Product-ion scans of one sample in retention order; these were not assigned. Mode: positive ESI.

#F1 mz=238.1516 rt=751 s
No.	m/z	Intensity
1	84.083	480
2	88.113	10000
3	98.975	323
4	112.051	427
5	137.036	310
6	154.061	224
7	154.097	613
8	155.082	240
9	160.035	259
10	179.154	258
11	196.108	894
12	196.145	1071
13	221.152	1110
14	238.154	4031

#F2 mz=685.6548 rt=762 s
No.	m/z	Intensity
1	123.118	108
2	439.379	105
3	440.381	170
4	467.407	172
5	468.412	486
6	496.454	53
7	649.116	354
8	683.467	73
9	685.658	10000

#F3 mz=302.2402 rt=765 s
No.	m/z	Intensity
1	80.949	356
2	88.113	10000
3	102.129	1892
4	121.098	333
5	123.081	387
6	141.055	428
7	141.090	345
8	151.110	415
9	163.076	817
10	180.979	1705
11	181.979	1569
12	214.152	511
13	215.158	887
14	217.077	788
15	221.194	432
16	225.102	593
17	239.202	720
18	239.951	360
19	241.033	415
20	241.913	615
21	242.039	869
22	242.101	362
23	249.149	367
24	249.190	1028
25	249.215	753
26	267.133	494
27	267.196	2490
28	267.232	1046
29	267.249	456
30	284.961	412
31	285.147	786
32	285.173	825
33	285.209	1552
34	285.242	825
35	285.274	629
36	302.239	4912

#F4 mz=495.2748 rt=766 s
No.	m/z	Intensity
1	102.129	494
2	103.132	254
3	301.143	466
4	413.265	10000
5	495.271	1759

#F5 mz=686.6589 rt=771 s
No.	m/z	Intensity
1	123.116	227
2	413.264	100
3	439.381	59
4	469.407	206
5	523.447	97
6	523.472	404
7	537.489	65
8	571.396	51
9	649.615	108
10	650.115	207
11	651.507	72
12	669.443	73
13	669.493	55
14	684.481	92
15	686.662	10000

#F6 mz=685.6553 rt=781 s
No.	m/z	Intensity
1	123.116	92
2	295.145	90
3	411.344	62
4	440.383	320
5	467.403	179
6	468.409	359
7	524.475	90
8	570.405	120
9	649.113	278
10	649.143	83
11	668.465	56
12	683.474	86
13	685.657	10000

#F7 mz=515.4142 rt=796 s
No.	m/z	Intensity
1	55.022	216
2	88.113	1754
3	89.007	126
4	89.116	238
5	102.128	911
6	115.021	179
7	125.109	171
8	143.016	1676
9	161.026	194
10	329.214	1548
11	413.267	97
12	414.269	369
13	437.212	379
14	455.220	1119
15	515.416	10000

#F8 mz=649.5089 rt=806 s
No.	m/z	Intensity
1	88.113	1479
2	259.108	211
3	562.400	10000
4	649.501	3669

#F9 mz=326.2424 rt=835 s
No.	m/z	Intensity
1	59.053	396
2	88.113	10000
3	89.116	432
4	102.128	404
5	107.968	544
6	181.016	333
7	183.104	439
8	225.159	329
9	239.149	648
10	265.958	933
11	265.990	420
12	284.165	225
13	284.193	418
14	291.196	325
15	309.166	235
16	309.200	419
17	309.225	2262
18	309.277	268
19	326.245	9673

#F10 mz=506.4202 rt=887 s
No.	m/z	Intensity
1	88.113	3450
2	102.128	651
3	116.144	10000
4	506.420	6899

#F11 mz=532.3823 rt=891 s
No.	m/z	Intensity
1	55.021	216
2	89.006	215
3	115.022	297
4	143.016	2330
5	161.027	220
6	329.214	3203
7	347.225	205
8	403.231	273
9	515.354	580
10	515.412	10000
11	532.385	3367

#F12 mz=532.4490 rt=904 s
No.	m/z	Intensity
1	55.021	288
2	89.007	227
3	115.021	383
4	143.016	2969
5	161.026	286
6	277.219	241
7	329.213	3662
8	347.224	261
9	403.232	281
10	515.357	1005
11	515.412	10000

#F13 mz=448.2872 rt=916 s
No.	m/z	Intensity
1	88.114	2568
2	102.129	966
3	149.021	583
4	150.025	275
5	159.117	95
6	167.032	170
7	201.159	53
8	283.943	284
9	308.200	132
10	327.968	272
11	327.998	68
12	343.938	174
13	343.967	70
14	362.976	143
15	365.218	107
16	366.110	72
17	367.336	1509
18	370.926	181
19	371.104	72
20	378.928	401
21	385.331	55
22	385.351	533
23	387.900	74
24	387.952	258
25	388.039	332
26	413.272	229
27	413.301	267
28	413.338	667
29	430.087	78
30	431.288	156
31	431.308	156
32	431.353	273
33	448.292	10000

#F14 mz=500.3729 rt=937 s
No.	m/z	Intensity
1	88.114	901
2	102.128	2169
3	196.973	100
4	346.930	177
5	374.950	184
6	374.971	345
7	380.164	231
8	413.258	96
9	415.269	242
10	440.220	149
11	465.288	1049
12	482.315	104
13	483.294	156
14	483.345	886
15	483.444	209
16	500.374	10000

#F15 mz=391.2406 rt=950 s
No.	m/z	Intensity
1	71.088	282
2	113.133	225
3	121.028	235
4	149.023	10000
5	167.034	1187
6	261.148	212
7	279.159	738

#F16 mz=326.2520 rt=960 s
No.	m/z	Intensity
1	59.052	293
2	88.113	10000
3	89.116	419
4	102.129	844
5	107.967	847
6	117.091	268
7	127.084	360
8	142.083	406
9	165.003	596
10	171.112	445
11	175.132	505
12	181.016	458
13	183.078	265
14	183.099	251
15	222.041	338
16	238.153	255
17	239.146	606
18	240.965	336
19	241.068	288
20	241.188	385
21	242.162	257
22	265.956	1429
23	265.995	303
24	266.012	404
25	266.094	303
26	266.142	572
27	266.980	337
28	284.179	435
29	285.103	261
30	291.159	334
31	308.203	253
32	309.157	453
33	309.183	272
34	309.230	2158
35	309.279	327
36	326.247	8496

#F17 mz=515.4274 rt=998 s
No.	m/z	Intensity
1	55.021	897
2	88.113	8602
3	89.007	557
4	89.118	903
5	102.129	5512
6	115.022	1085
7	116.145	303
8	125.106	943
9	143.016	7702
10	161.028	500
11	237.111	260
12	329.215	10000
13	357.147	638
14	413.269	1714
15	414.267	3891
16	430.244	467
17	437.215	2057
18	455.071	360
19	455.227	5040

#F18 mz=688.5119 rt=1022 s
No.	m/z	Intensity
1	88.113	84
2	133.085	316
3	177.115	168
4	227.121	98
5	397.221	260
6	415.234	142
7	483.364	198
8	503.301	1375
9	628.820	61
10	653.461	209
11	671.377	85
12	671.459	64
13	671.494	360
14	688.517	10000

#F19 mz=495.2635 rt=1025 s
No.	m/z	Intensity
1	102.129	533
2	103.131	263
3	301.140	398
4	413.265	10000
5	495.270	2186

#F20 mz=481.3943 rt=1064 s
No.	m/z	Intensity
1	59.063	151
2	88.114	4764
3	89.117	2639
4	90.118	339
5	102.129	349
6	132.140	609
7	198.953	243
8	256.968	533
9	256.999	1540
10	300.992	342
11	317.020	132
12	361.004	140
13	361.042	187
14	373.970	286
15	377.093	96
16	377.227	96
17	394.247	685
18	413.269	1402
19	420.958	354
20	420.976	354
21	421.058	101
22	421.079	101
23	421.100	152
24	421.223	253
25	481.396	10000

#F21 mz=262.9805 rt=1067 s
No.	m/z	Intensity
1	82.999	1101
2	86.098	994
3	88.112	342
4	101.009	1685
5	101.950	303
6	104.992	2081
7	132.138	10000
8	143.018	974
9	143.054	2656
10	146.154	430
11	161.064	277
12	162.007	333
13	179.058	201
14	180.977	386
15	203.077	1381
16	203.112	2437
17	262.982	5322

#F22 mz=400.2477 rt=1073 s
No.	m/z	Intensity
1	74.098	298
2	88.113	10000
3	102.130	211
4	121.063	258
5	271.153	1890
6	339.968	236
7	383.280	1495
8	400.247	6045

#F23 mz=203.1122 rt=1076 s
No.	m/z	Intensity
1	83.000	9253
2	101.010	8521
3	101.948	807
4	102.094	822
5	102.128	482
6	102.955	314
7	111.005	245
8	119.017	394
9	128.956	439
10	142.971	278
11	143.021	3164
12	143.057	10000
13	143.089	278
14	144.989	466
15	185.093	421
16	186.119	1161
17	203.112	3052

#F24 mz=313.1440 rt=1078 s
No.	m/z	Intensity
1	59.063	257
2	65.041	468
3	88.116	623
4	91.055	7188
5	121.028	319
6	149.023	10000
7	183.103	627
8	184.102	212
9	205.086	3149
10	212.137	341
11	226.156	554
12	234.902	257
13	239.080	724
14	253.213	213
15	255.189	267
16	296.163	672
17	296.215	653
18	313.140	5146

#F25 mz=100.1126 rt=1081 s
No.	m/z	Intensity
1	53.045	368
2	54.891	204
3	55.058	10000
4	83.088	9375
5	100.115	9917

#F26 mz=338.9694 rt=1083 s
No.	m/z	Intensity
1	88.113	412
2	98.977	5620
3	102.127	1301
4	127.084	825
5	130.940	402
6	136.925	548
7	158.998	10000
8	159.028	1218
9	172.943	346
10	172.969	1039
11	174.940	2517
12	177.946	351
13	180.987	354
14	200.974	498
15	214.960	515
16	216.944	517
17	216.984	819
18	218.925	1515
19	218.955	1039
20	219.016	6021
21	219.056	1625
22	234.976	538
23	236.940	540
24	237.868	406
25	256.160	562
26	256.205	562
27	256.964	8066
28	256.999	563
29	260.956	425
30	260.966	284
31	279.036	880
32	279.058	2224
33	279.074	293
34	297.201	454
35	322.214	315
36	338.970	9858

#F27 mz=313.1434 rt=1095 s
No.	m/z	Intensity
1	65.041	414
2	88.114	270
3	91.056	7646
4	121.029	267
5	149.024	10000
6	205.087	2842
7	212.112	225
8	226.163	333
9	239.069	316
10	296.168	209
11	296.193	466
12	313.147	5127

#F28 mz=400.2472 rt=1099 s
No.	m/z	Intensity
1	74.099	238
2	88.078	316
3	88.113	10000
4	89.059	247
5	100.111	240
6	102.129	242
7	121.066	758
8	133.086	268
9	165.090	616
10	180.976	272
11	209.119	325
12	216.950	254
13	256.964	1032
14	257.970	1215
15	271.153	5142
16	277.215	436
17	279.931	401
18	298.950	246
19	300.170	246
20	321.960	202
21	338.968	869
22	338.988	303
23	339.971	3257
24	340.022	235
25	340.186	221
26	341.100	235
27	357.984	255
28	358.177	255
29	383.278	5879
30	400.249	6050

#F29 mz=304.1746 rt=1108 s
No.	m/z	Intensity
1	88.114	2122
2	98.976	1809
3	104.992	2130
4	111.118	1177
5	113.058	10000
6	138.968	765
7	140.035	892
8	157.054	651
9	158.970	1048
10	159.033	819
11	167.074	671
12	175.012	1340
13	177.089	968
14	183.955	1057
15	183.993	846
16	184.025	705
17	199.171	1797
18	200.096	1470
19	202.966	703
20	202.979	778
21	203.058	889
22	227.102	1410
23	231.082	2646
24	243.984	1136
25	244.007	1136
26	245.070	651
27	251.113	823
28	262.973	1980
29	262.986	2991
30	269.198	810
31	285.954	703
32	286.152	703
33	286.245	703
34	287.151	4976
35	287.220	969
36	304.175	7202

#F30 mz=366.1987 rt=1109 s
No.	m/z	Intensity
1	88.113	4138
2	127.088	256
3	139.015	234
4	169.090	221
5	181.061	260
6	201.048	1279
7	218.025	452
8	223.106	958
9	244.002	266
10	245.982	427
11	246.106	222
12	264.953	416
13	279.092	10000
14	279.181	218
15	282.175	315
16	282.194	229
17	283.147	382
18	324.155	204
19	324.191	276
20	324.213	204
21	349.193	297
22	349.231	201
23	349.275	424
24	349.292	297
25	366.204	3735

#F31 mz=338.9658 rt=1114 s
No.	m/z	Intensity
1	88.114	346
2	98.977	3245
3	102.129	687
4	112.921	287
5	114.961	351
6	154.932	551
7	158.996	5464
8	159.033	765
9	172.943	259
10	174.939	455
11	176.956	272
12	180.980	562
13	198.958	416
14	214.952	336
15	216.956	253
16	218.925	388
17	218.948	267
18	219.018	3491
19	219.054	1273
20	234.984	251
21	238.109	278
22	252.171	442
23	256.090	275
24	256.139	393
25	256.156	433
26	256.198	341
27	256.964	7563
28	257.004	315
29	260.939	265
30	260.958	304
31	260.992	238
32	274.974	340
33	278.967	602
34	279.050	1779
35	322.213	294
36	338.969	10000

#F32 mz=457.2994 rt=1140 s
No.	m/z	Intensity
1	59.064	790
2	88.114	3362
3	216.948	782
4	230.898	907
5	230.931	907
6	232.913	1266
7	256.966	4094
8	274.895	1594
9	274.947	770
10	290.915	1471
11	293.019	908
12	316.860	826
13	316.899	649
14	334.869	850
15	334.954	607
16	334.963	1214
17	336.893	609
18	336.928	852
19	336.961	852
20	337.001	852
21	337.143	609
22	337.211	1218
23	374.938	2054
24	374.979	1028
25	376.919	773
26	378.921	646
27	395.026	659
28	396.907	595
29	396.937	2048
30	397.061	793
31	397.129	991
32	397.191	793
33	397.272	793
34	398.985	1589
35	440.254	1948
36	457.303	10000

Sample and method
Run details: run type: pooled QC
Data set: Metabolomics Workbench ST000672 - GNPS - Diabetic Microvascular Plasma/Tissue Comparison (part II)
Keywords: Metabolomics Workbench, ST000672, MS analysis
